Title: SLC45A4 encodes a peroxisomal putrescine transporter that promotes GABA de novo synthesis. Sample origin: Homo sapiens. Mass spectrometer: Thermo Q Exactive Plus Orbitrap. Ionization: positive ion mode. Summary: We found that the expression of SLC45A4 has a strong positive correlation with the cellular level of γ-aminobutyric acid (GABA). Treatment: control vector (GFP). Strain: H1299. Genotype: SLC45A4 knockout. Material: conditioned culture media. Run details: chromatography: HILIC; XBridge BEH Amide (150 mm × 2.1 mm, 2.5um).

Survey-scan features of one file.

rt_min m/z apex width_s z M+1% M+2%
16.73 186.953 8.7e4 160 - - -
16.73 181.134 5.2e4 34 - - -
16.74 173.081 4.9e4 2 - - -
16.75 142.086 6.1e4 110 - - -
16.75 206.129 5.1e4 10 - - -
16.75 180.982 4.5e4 16 - - -
16.76 167.107 6.9e4 146 - - -
16.76 272.259 4.5e4 36 - - -
16.76 240.196 4.5e4 10 - - -
16.77 174.149 6.5e4 160 - - -
16.77 237.164 4.9e4 8 - - -
16.78 182.118 1.6e5 503 - - -
16.78 211.096 7.3e4 5 - - -
16.78 182.082 4.8e4 7 - - -
16.78 473.302 4.7e4 5 - - -
16.78 256.264 4.5e4 4 - - -
16.78 222.149 4.8e4 25 - - -
16.78 216.123 4.7e4 13 - - -
16.80 169.127 1.1e5 357 - - -
16.80 194.139 5.1e4 11 - - -
16.80 209.139 5.0e4 5 - - -
16.80 171.113 4.6e4 22 - - -
16.80 158.922 4.5e4 11 - - -
16.80 606.370 4.4e4 7 - - -
16.80 208.935 1.2e5 156 - - -
16.80 185.129 7.7e4 166 - - -
16.80 184.097 5.0e4 43 - - -
16.80 230.917 4.9e4 65 - - -
16.80 216.160 4.9e4 59 - - -
16.80 395.239 4.7e4 8 - - -
16.82 203.934 4.5e4 3 - - -
16.83 211.095 8.0e4 15 - - -
16.83 370.244 7.3e4 178 - - -
16.83 255.207 4.8e4 19 - - -
16.83 173.129 4.7e4 9 - - -
16.83 239.164 4.7e4 10 - - -
16.83 153.103 4.7e4 3 - - -
16.83 228.159 4.7e4 3 - - -
16.83 100.051 4.6e4 39 - - -
16.84 210.113 7.8e4 159 - - -
16.84 210.930 4.9e4 18 - - -
16.84 98.072 4.5e4 6 - - -
16.85 114.055 4.8e4 9 - - -
16.85 141.091 4.6e4 23 - - -
16.85 202.108 4.5e4 2 - - -
16.85 97.040 1.7e5 219 - - -
16.85 149.081 1.1e5 161 - - -
16.86 680.443 8.3e4 165 - - -
16.87 150.076 6.9e4 155 - - -
16.87 227.212 5.6e4 109 - - -
16.87 281.159 5.0e4 49 - - -
16.87 256.264 4.8e4 9 - - -
16.87 206.078 4.8e4 7 - - -
16.87 184.133 6.9e4 188 - - -
16.88 448.276 5.4e4 6 - - -
16.88 376.211 5.3e4 47 - - -
16.88 392.265 4.6e4 10 - - -
16.89 606.370 5.2e4 11 - - -
16.90 246.170 5.3e4 31 - - -
16.90 186.149 5.0e4 41 - - -
16.91 481.317 7.4e4 161 - - -
16.91 180.160 5.3e4 103 - - -
16.91 162.113 4.9e4 11 - - -
16.92 123.117 4.6e4 19 - - -
16.93 225.110 4.7e4 51 - - -
16.93 267.120 7.4e4 151 - - -
16.93 219.110 7.3e4 77 - - -
16.93 120.102 4.9e4 13 - - -
16.93 236.149 4.8e4 16 - - -
16.93 99.081 4.7e4 6 - - -
16.93 143.082 4.7e4 31 - - -
16.93 240.108 4.5e4 14 - - -
16.94 503.330 5.6e4 14 - - -
16.94 451.288 5.5e4 38 - - -
16.94 266.173 4.6e4 8 - - -
16.94 432.281 2.4e5 426 - - -
16.94 73.029 7.4e4 344 - - -
16.95 142.939 5.3e4 52 - - -
16.95 152.100 1.9e5 592 - - -
16.95 186.996 5.9e4 60 - - -
16.95 194.147 5.3e4 22 - - -
16.95 138.030 4.6e4 20 - - -
16.96 200.989 5.2e4 59 - - -
16.97 198.186 4.5e4 25 - - -
16.98 437.793 5.2e4 17 - - -
16.98 371.316 4.7e4 11 - - -
16.98 203.934 4.4e4 7 - - -
16.99 261.131 5.1e4 18 - - -
16.99 272.259 4.7e4 6 - - -
16.99 126.055 4.6e4 8 - - -
17.00 211.097 7.2e4 13 - - -
17.00 302.196 5.1e4 41 - - -
17.00 395.239 5.0e4 14 - - -
17.01 265.177 5.7e4 28 - - -
17.01 158.922 5.0e4 12 - - -
17.02 164.930 1.7e5 147 - - -
17.02 125.032 8.0e4 103 - - -
17.02 415.780 4.6e4 11 - - -
17.02 256.264 4.5e4 3 - - -
17.02 178.023 1.8e5 136 - - -
17.02 451.289 5.7e4 42 - - -
17.02 150.113 5.4e4 73 - - -
17.02 146.165 4.9e4 17 - - -
17.02 187.144 4.6e4 45 - - -
17.03 210.134 2.7e5 364 - - -
17.03 189.074 2.3e5 144 - - -
17.03 301.205 1.3e5 364 - - -
17.03 197.090 8.3e4 73 - - -
17.03 259.115 5.7e4 97 - - -
17.03 503.330 5.3e4 35 - - -
17.03 278.212 4.8e4 28 - - -
17.03 247.034 4.5e4 12 - - -
17.03 237.164 4.5e4 13 - - -
17.03 168.946 4.5e4 2 - - -
17.04 193.107 1.1e5 325 - - -
17.04 120.102 4.8e4 42 - - -
17.04 301.141 4.5e4 5 - - -
17.05 473.302 5.1e4 8 - - -
17.05 240.884 5.0e4 23 - - -
17.05 173.129 4.5e4 49 - - -
17.08 344.207 4.5e4 4 - - -
17.09 211.095 6.0e4 26 - - -
17.09 162.113 4.7e4 13 - - -
17.09 75.101 4.7e4 13 - - -
17.10 227.089 5.0e4 23 - - -
17.13 240.152 9.3e4 447 - - -
17.13 404.250 9.0e4 163 - - -
17.13 184.889 8.2e4 77 - - -
17.13 252.189 4.5e4 5 - - -
17.16 473.302 5.2e4 19 - - -
17.17 231.084 4.9e4 42 - - -
17.17 459.806 4.6e4 7 - - -
17.17 211.096 6.8e4 35 - - -
17.17 216.160 4.4e4 24 - - -
17.18 197.122 7.5e4 177 - - -
17.18 201.073 5.6e4 85 - - -
17.18 150.092 4.4e4 24 - - -
17.19 187.144 4.8e4 4 - - -
17.19 241.148 4.5e4 24 - - -
17.20 203.934 5.2e4 15 - - -
17.20 186.149 4.5e4 5 - - -
17.21 200.005 4.5e4 10 - - -
17.21 272.171 2.3e5 239 - - -
17.22 241.050 5.0e4 6 - - -
17.27 376.211 4.6e4 9 - - -
17.27 181.122 4.5e4 3 - - -
17.29 107.071 1.1e5 188 - - -
17.29 344.207 4.4e4 14 - - -
17.30 282.191 8.5e4 296 - - -
17.30 195.114 8.4e4 21 - - -
17.30 146.165 5.1e4 17 - - -
17.31 141.091 4.5e4 4 - - -
17.33 429.275 5.8e4 51 - - -
17.34 393.265 1.2e5 162 - - -
17.34 495.315 4.5e4 5 - - -
17.34 222.149 4.4e4 23 - - -
17.35 280.954 6.1e4 61 - - -
17.35 724.469 5.5e4 114 - - -
17.36 237.164 5.0e4 30 - - -
17.36 636.417 1.1e5 170 - - -
17.37 437.291 1.2e5 163 2 45 -
17.37 389.258 7.7e4 192 - - -
17.37 210.930 4.4e4 10 - - -
17.37 147.113 5.3e4 47 - - -
17.37 183.062 4.7e4 9 - - -
17.37 265.177 4.6e4 7 - - -
17.38 158.922 5.4e4 33 - - -
17.38 241.148 4.9e4 9 - - -
17.39 133.086 2.0e5 610 - - -
17.39 166.052 5.4e4 58 - - -
17.40 206.067 4.6e4 10 - - -
17.40 360.223 1.5e5 164 - - -
17.40 355.233 8.4e4 196 - - -
17.40 376.211 4.4e4 6 - - -
17.41 606.370 5.2e4 36 - - -
17.41 548.365 1.2e5 231 - - -
17.43 407.262 5.2e4 10 - - -
17.43 112.040 4.6e4 10 - - -
17.44 159.113 5.1e4 104 - - -
17.44 446.260 4.5e4 23 - - -
17.45 504.338 1.3e5 233 - - -
17.46 267.180 1.3e5 328 - - -
17.46 75.101 4.6e4 30 - - -
17.47 415.278 1.2e5 163 2 46 -
17.48 448.276 4.5e4 14 - - -
17.50 345.232 1.0e5 359 - - -
17.50 262.907 4.5e4 13 - - -
17.50 144.928 9.2e4 70 - - -
17.50 222.170 4.7e4 11 - - -
17.52 134.118 5.4e4 62 - - -
17.54 473.301 4.7e4 5 - - -
17.54 376.211 4.5e4 5 - - -
17.54 255.120 4.9e4 55 - - -
17.54 206.078 4.7e4 12 - - -
17.56 191.103 4.5e4 10 - - -
17.56 89.060 2.5e5 603 - - -
17.58 437.793 5.4e4 4 - - -
17.59 228.144 1.2e5 185 - - -
17.60 116.090 9.5e4 73 - - -
17.63 176.140 1.9e5 55 - - -
